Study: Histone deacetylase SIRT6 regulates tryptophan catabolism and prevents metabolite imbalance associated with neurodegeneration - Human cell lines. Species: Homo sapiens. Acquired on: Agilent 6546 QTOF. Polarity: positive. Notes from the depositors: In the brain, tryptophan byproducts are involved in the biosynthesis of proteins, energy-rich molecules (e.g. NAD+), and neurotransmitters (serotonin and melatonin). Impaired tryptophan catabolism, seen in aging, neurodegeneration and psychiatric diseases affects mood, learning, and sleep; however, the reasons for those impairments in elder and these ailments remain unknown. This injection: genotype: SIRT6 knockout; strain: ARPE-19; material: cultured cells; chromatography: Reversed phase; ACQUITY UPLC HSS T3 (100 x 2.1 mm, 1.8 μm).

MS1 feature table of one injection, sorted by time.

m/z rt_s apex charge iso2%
275.042 214 1.2e5 1 9
246.144 214 8.7e4 1 -
163.084 214 3.8e4 - -
101.072 214 3.0e4 - -
317.110 214 2.7e4 - -
101.086 214 2.0e4 - -
231.170 214 1.9e4 - -
281.050 215 5.9e4 - -
220.060 215 5.2e4 - -
766.062 215 4.3e4 - -
744.081 215 4.2e4 1 -
238.100 215 3.3e4 - -
788.044 215 3.0e4 - -
416.155 215 3.0e4 - -
424.170 215 2.9e4 - -
136.075 215 1.9e4 - -
203.139 217 1.2e5 1 -
174.112 217 6.5e4 - -
251.077 217 5.5e4 - -
416.111 217 5.3e4 1 -
392.180 217 4.0e4 1 -
273.059 217 3.7e4 - -
289.033 217 3.0e4 - -
253.118 217 3.0e4 - -
227.102 218 1.1e5 1 5
249.084 218 1.0e5 1 -
161.018 218 9.4e4 1 -
285.051 218 5.9e4 - -
192.065 218 3.6e4 - -
231.073 218 2.3e4 - -
348.169 218 2.2e4 - -
245.058 218 2.2e4 - -
301.025 218 2.0e4 - -
185.042 219 3.5e4 - -
676.960 219 2.4e4 1 -
509.004 220 8.6e4 1 -
243.073 220 5.0e4 - -
206.138 220 4.0e4 - -
228.120 220 3.1e4 - -
104.070 220 2.4e4 - -
